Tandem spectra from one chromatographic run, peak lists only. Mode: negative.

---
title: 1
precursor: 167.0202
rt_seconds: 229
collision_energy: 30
x: [149.010, 148.974, 139.051, 136.917, 130.866, 124.077, 124.041, 123.056, 122.033, 106.919, 97.041, 85.041, 80.965, 79.981, 76.970, 68.996, 41.999]
abundance: [563, 688, 537, 284, 277, 321, 457, 657, 629, 460, 813, 793, 442, 564, 585, 792, 999]

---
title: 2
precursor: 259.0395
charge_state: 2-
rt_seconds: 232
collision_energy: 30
x: [225.051, 224.068, 203.086, 202.079, 183.078, 180.078, 165.067, 160.007, 155.083, 153.067, 151.051, 137.072, 125.036, 113.036, 105.997, 100.004, 97.041, 74.025]
abundance: [686, 361, 506, 999, 266, 468, 235, 680, 260, 232, 227, 328, 450, 687, 284, 417, 342, 369]

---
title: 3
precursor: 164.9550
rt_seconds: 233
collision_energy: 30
x: [164.955, 149.010, 137.072, 122.061, 121.030, 98.963, 96.045, 75.009]
abundance: [999, 47, 32, 27, 636, 189, 26, 71]

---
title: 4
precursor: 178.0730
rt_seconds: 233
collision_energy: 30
x: [150.020, 134.914, 122.026, 87.009, 78.959, 71.014, 41.999]
abundance: [820, 482, 447, 999, 622, 333, 505]

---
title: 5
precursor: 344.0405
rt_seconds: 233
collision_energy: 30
x: [225.051, 203.086, 202.079]
abundance: [57, 477, 999]

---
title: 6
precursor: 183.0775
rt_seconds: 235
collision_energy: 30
x: [112.961]
abundance: [999]

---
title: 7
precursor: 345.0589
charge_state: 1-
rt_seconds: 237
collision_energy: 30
x: [224.068, 203.086, 202.079, 202.055, 201.071, 191.056, 180.078, 155.029, 113.036]
abundance: [67, 489, 999, 62, 42, 41, 73, 46, 42]

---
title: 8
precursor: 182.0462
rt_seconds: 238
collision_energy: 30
x: [112.961]
abundance: [999]

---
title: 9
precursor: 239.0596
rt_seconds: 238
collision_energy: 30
x: [239.060, 224.030, 223.056, 223.028, 221.049, 203.086, 202.079, 201.070, 195.115, 181.006, 125.016, 100.004, 91.022]
abundance: [71, 118, 49, 994, 93, 510, 999, 43, 43, 211, 770, 111, 108]

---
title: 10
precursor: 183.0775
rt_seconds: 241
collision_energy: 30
x: [112.961]
abundance: [999]

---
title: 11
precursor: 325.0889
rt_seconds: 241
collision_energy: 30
x: [203.086, 202.079, 61.988]
abundance: [234, 475, 999]

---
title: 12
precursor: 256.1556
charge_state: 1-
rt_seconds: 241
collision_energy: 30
x: [203.086, 202.079, 100.004, 99.009]
abundance: [226, 458, 44, 999]

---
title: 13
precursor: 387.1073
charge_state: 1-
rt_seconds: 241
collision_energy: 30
x: [202.079, 124.007]
abundance: [83, 999]

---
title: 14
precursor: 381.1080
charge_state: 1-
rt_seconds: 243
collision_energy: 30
x: [256.094, 203.087, 202.079, 124.007]
abundance: [70, 87, 193, 999]

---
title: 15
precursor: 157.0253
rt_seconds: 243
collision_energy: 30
x: [113.061, 41.999]
abundance: [999, 429]

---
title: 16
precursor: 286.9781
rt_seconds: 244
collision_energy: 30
x: [253.046, 225.052, 203.087, 202.079, 201.070, 181.062, 179.046, 178.015, 165.067, 160.007, 137.072, 125.036, 124.007]
abundance: [102, 379, 249, 470, 41, 59, 77, 44, 73, 391, 50, 152, 999]

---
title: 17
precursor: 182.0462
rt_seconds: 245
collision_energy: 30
x: [112.961]
abundance: [999]

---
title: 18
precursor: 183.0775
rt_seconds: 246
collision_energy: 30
x: [112.961]
abundance: [999]

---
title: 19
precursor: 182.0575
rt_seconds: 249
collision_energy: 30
x: [124.007, 112.961]
abundance: [100, 999]

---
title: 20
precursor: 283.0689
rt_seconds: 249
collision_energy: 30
x: [203.086, 202.079, 202.055, 135.945, 113.036, 100.004, 78.959, 57.976]
abundance: [400, 999, 65, 92, 52, 45, 78, 45]

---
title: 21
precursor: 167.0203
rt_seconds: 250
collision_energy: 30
x: [149.010, 148.973, 122.033, 97.041, 94.981, 85.041, 80.965, 75.009, 68.996, 47.979, 41.998]
abundance: [296, 910, 485, 800, 512, 588, 452, 488, 864, 371, 999]

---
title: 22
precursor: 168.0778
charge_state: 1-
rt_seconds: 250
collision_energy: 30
x: [151.053, 148.974, 124.077, 124.041, 112.040, 109.017, 102.994, 98.025, 76.970, 73.030, 64.956, 41.999]
abundance: [355, 379, 539, 739, 848, 485, 355, 999, 436, 376, 368, 349]

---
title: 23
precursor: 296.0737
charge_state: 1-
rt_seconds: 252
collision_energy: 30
x: [225.019, 203.086, 202.079, 201.070, 197.094, 126.057, 61.988]
abundance: [73, 418, 999, 46, 80, 73, 792]

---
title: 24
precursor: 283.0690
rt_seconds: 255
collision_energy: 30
x: [203.086, 202.079, 201.071, 135.945, 100.004]
abundance: [512, 999, 46, 80, 45]

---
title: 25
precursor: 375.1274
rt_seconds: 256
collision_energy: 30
x: [375.127, 253.046, 225.051, 203.086, 202.079, 165.066, 124.007]
abundance: [45, 104, 141, 459, 999, 52, 118]

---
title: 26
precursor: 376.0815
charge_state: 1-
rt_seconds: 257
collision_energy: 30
x: [271.058, 253.047, 225.052, 209.057, 203.086, 202.102, 202.079, 165.067, 124.007, 104.018]
abundance: [44, 147, 218, 53, 412, 55, 999, 77, 74, 45]

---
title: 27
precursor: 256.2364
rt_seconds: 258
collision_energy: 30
x: [256.236, 203.086, 202.079, 201.070, 155.030, 100.004]
abundance: [926, 553, 999, 46, 45, 56]

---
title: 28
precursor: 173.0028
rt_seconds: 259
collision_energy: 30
x: [155.947, 154.947, 129.056, 86.007, 41.999]
abundance: [65, 999, 48, 150, 200]

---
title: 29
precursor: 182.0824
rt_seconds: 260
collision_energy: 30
x: [112.961]
abundance: [999]

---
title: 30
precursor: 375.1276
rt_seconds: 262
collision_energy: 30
x: [253.047, 225.053, 203.086, 202.079, 201.072]
abundance: [43, 100, 534, 999, 44]

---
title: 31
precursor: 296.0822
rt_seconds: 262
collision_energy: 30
x: [203.086, 202.079, 201.070, 197.094, 126.056]
abundance: [491, 999, 66, 87, 93]

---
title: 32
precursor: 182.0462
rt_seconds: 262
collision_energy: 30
x: [124.007, 112.961]
abundance: [71, 999]

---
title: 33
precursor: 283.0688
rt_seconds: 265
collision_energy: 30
x: [211.009, 203.087, 202.079, 187.043, 148.991, 100.004, 61.988, 57.976]
abundance: [48, 496, 999, 88, 52, 64, 97, 44]

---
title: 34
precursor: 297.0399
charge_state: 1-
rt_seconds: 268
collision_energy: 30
x: [297.040, 215.068, 203.086, 202.079, 201.071, 141.067, 80.965]
abundance: [92, 157, 540, 999, 47, 90, 120]

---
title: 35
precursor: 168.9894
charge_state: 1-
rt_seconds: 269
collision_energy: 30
x: [150.988, 150.971, 140.072, 124.077, 124.041, 112.040, 98.025, 80.965, 71.014, 45.023, 41.999]
abundance: [363, 879, 343, 570, 636, 688, 999, 328, 933, 283, 914]

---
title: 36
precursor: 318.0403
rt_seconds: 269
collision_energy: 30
x: [300.028, 272.036, 252.063, 210.035, 203.086, 202.102, 202.079, 201.071, 181.009, 155.028]
abundance: [115, 82, 48, 57, 499, 56, 999, 57, 47, 40]

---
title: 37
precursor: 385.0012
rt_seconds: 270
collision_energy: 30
x: [305.046, 271.057, 253.046, 225.052, 209.057, 203.086, 202.079, 201.072, 168.989, 160.008, 96.960]
abundance: [163, 68, 228, 107, 71, 519, 999, 70, 233, 69, 48]

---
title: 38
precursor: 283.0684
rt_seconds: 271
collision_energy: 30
x: [203.086, 202.102, 202.079, 150.043, 125.036]
abundance: [492, 60, 999, 52, 57]

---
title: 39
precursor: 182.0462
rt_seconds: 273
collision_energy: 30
x: [112.961]
abundance: [999]

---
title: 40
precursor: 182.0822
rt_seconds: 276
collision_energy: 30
x: [112.961]
abundance: [999]

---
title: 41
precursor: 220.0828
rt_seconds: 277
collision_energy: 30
x: [203.086, 202.079, 202.055, 201.072, 178.984, 59.014]
abundance: [470, 999, 61, 66, 240, 48]

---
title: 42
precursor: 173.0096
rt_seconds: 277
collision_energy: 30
x: [155.947, 154.947]
abundance: [71, 999]

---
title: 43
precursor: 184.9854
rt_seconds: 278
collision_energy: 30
x: [135.945, 114.958, 113.964, 97.066]
abundance: [90, 999, 44, 86]

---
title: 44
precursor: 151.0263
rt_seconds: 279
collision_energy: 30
x: [108.046, 78.959, 41.999]
abundance: [468, 701, 999]

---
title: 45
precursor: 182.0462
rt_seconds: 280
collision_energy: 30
x: [136.965, 112.961, 78.959]
abundance: [47, 999, 183]

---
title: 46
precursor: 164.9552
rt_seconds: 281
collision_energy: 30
x: [164.955, 149.010, 147.045, 121.030, 98.963, 75.009, 72.009]
abundance: [999, 39, 47, 370, 181, 54, 16]

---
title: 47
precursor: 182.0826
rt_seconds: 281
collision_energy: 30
x: [112.961, 78.959]
abundance: [999, 97]

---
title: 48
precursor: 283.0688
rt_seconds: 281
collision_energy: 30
x: [203.087, 202.079, 201.073, 182.057, 165.067, 100.004, 74.025]
abundance: [435, 999, 43, 45, 57, 52, 43]

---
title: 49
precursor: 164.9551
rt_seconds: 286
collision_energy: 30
x: [164.955, 149.009, 147.045, 121.030, 98.963, 97.970, 78.959, 75.009]
abundance: [999, 35, 35, 298, 220, 12, 22, 34]

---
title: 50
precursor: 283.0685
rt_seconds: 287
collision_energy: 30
x: [203.086, 202.079, 202.055, 201.070]
abundance: [406, 999, 54, 54]

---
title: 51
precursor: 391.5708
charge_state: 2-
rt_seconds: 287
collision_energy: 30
x: [528.058, 408.013, 347.058, 346.105, 346.055, 272.958, 256.092, 255.122, 255.089, 212.082, 203.086, 202.102, 202.079, 201.071, 176.936, 158.926, 96.970]
abundance: [65, 95, 64, 40, 590, 46, 129, 47, 907, 295, 521, 49, 999, 63, 85, 77, 191]

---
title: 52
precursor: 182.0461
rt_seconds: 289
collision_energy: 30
x: [112.961]
abundance: [999]

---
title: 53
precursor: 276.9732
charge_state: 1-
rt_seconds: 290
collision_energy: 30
x: [276.973, 232.983, 214.972, 203.086, 202.102, 202.079, 202.055, 120.970, 96.969, 78.959, 71.014]
abundance: [440, 83, 178, 387, 41, 735, 44, 999, 101, 77, 136]

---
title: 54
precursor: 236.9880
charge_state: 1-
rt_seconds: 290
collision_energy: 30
x: [236.988, 203.086, 202.079, 174.970, 138.988, 137.992, 120.977, 116.928, 78.960]
abundance: [204, 337, 678, 49, 999, 126, 57, 151, 49]

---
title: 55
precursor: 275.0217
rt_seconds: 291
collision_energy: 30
x: [275.021, 203.086, 202.102, 202.079, 201.071, 159.011, 158.015, 115.004]
abundance: [597, 488, 56, 999, 47, 683, 89, 261]

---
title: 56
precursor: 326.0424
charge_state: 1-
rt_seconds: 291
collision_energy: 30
x: [326.046, 308.033, 236.065, 203.086, 202.079, 201.071, 181.989, 160.008, 137.999, 96.970, 78.959]
abundance: [70, 368, 83, 495, 999, 69, 67, 103, 72, 357, 69]

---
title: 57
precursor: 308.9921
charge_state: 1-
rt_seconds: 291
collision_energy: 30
x: [290.982, 203.086, 202.079, 192.981, 189.077, 174.970, 171.067, 170.046, 133.014, 127.077, 102.056, 87.009]
abundance: [100, 477, 999, 67, 112, 383, 61, 55, 412, 43, 40, 208]

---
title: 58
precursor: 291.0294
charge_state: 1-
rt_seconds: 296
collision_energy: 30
x: [291.029, 247.040, 209.056, 203.086, 202.102, 202.079, 201.070, 165.067, 128.036, 80.965, 74.025]
abundance: [188, 78, 242, 553, 55, 999, 47, 113, 41, 768, 47]

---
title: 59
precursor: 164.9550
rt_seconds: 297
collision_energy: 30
x: [164.955, 149.010, 147.045, 121.029, 98.963, 78.959, 75.009, 72.009]
abundance: [999, 40, 28, 331, 204, 24, 26, 14]

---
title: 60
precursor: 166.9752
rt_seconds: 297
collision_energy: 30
x: [149.010, 148.973, 124.006, 122.033, 112.041, 100.087, 97.041, 78.959, 76.970, 68.996, 41.999]
abundance: [153, 999, 107, 246, 141, 117, 164, 323, 143, 175, 198]

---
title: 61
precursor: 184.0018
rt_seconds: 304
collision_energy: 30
x: [184.002, 165.960, 139.981, 114.958, 113.965, 112.961, 102.949, 100.934, 99.926, 98.025, 86.954, 84.939]
abundance: [550, 90, 84, 603, 58, 999, 51, 58, 42, 94, 125, 170]

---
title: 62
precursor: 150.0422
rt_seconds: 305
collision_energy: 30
x: [150.042, 114.924, 105.064, 103.060, 87.009, 78.959, 72.993]
abundance: [999, 263, 321, 648, 485, 908, 400]

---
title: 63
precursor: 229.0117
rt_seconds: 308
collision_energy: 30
x: [203.087, 202.102, 202.079, 114.056, 78.959, 74.025]
abundance: [429, 55, 999, 49, 54, 59]

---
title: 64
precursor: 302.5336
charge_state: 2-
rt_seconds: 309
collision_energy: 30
x: [563.067, 380.014, 362.004, 341.977, 300.049, 283.042, 282.038, 272.957, 262.012, 260.957, 244.001, 203.086, 202.079, 176.936, 158.925, 111.020, 96.970, 78.959]
abundance: [96, 77, 112, 119, 179, 50, 563, 159, 88, 59, 57, 86, 146, 174, 398, 999, 273, 464]

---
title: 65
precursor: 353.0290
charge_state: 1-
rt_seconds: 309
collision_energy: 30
x: [291.029, 247.039, 225.019, 209.057, 202.079, 165.067, 143.046, 80.965, 74.025]
abundance: [129, 56, 115, 405, 79, 212, 43, 999, 59]

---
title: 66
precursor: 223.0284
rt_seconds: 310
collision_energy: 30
x: [223.028, 203.086, 202.079, 202.055, 201.071, 179.997, 179.046, 126.056, 80.965, 78.959]
abundance: [999, 400, 874, 48, 52, 73, 49, 142, 39, 54]

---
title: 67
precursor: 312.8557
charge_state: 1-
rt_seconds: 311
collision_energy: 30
x: [241.870, 240.871, 239.871, 203.086, 202.079]
abundance: [41, 999, 185, 254, 459]

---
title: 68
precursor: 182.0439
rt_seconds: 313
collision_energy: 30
x: [182.044, 138.980, 112.961, 78.959]
abundance: [42, 49, 999, 119]

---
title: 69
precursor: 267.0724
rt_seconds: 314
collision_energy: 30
x: [203.086, 202.079, 201.070, 197.093, 167.046, 147.030, 143.083, 126.057, 96.970, 96.960, 85.029, 80.965, 78.959]
abundance: [494, 999, 98, 54, 122, 60, 82, 77, 46, 65, 49, 42, 71]

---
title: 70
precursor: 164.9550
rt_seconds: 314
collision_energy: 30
x: [164.955, 149.010, 147.045, 121.030, 100.040, 98.963, 78.959, 76.970, 75.009, 72.009, 63.962, 62.991, 41.998]
abundance: [999, 35, 17, 239, 37, 204, 36, 14, 11, 12, 11, 141, 12]

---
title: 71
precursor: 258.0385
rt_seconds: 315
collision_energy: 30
x: [203.086, 202.079, 202.055, 201.071, 171.007, 131.046, 96.970, 78.959, 74.025]
abundance: [316, 702, 47, 58, 999, 98, 441, 521, 47]

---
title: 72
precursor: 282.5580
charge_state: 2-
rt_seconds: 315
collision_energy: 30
x: [272.089, 254.078, 227.067, 210.088, 203.086, 202.079, 183.078, 179.046, 165.067, 155.082, 143.046, 140.072, 128.035, 127.051, 100.004, 99.056, 97.041, 74.025]
abundance: [314, 192, 199, 267, 241, 465, 255, 213, 195, 288, 999, 191, 692, 228, 246, 189, 155, 369]

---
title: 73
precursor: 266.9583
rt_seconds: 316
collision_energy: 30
x: [203.086, 202.079, 96.960]
abundance: [89, 204, 999]

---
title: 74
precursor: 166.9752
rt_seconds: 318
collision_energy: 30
x: [148.974, 122.985, 97.041, 94.981, 78.959, 68.996]
abundance: [678, 277, 278, 495, 999, 670]

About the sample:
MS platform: Thermo Orbitrap Exploris 120
Study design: Untargeted metabolomics of wild-type and CRISPR TIGAR-knockout HT-29 Cl.16E goblet-like colon cells grown in bicarbonate-free DMEM with dialyzed serum. The design compares knockout with wild type, three biological replicates each, to see effects on the pentose phosphate pathway.
Run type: pooled QC
Sample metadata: material: Tumor cells; chromatography: HILIC; ACQUITY UPLC BEH Amide (150 x 2.1 mm, 1.7 μm)
Study: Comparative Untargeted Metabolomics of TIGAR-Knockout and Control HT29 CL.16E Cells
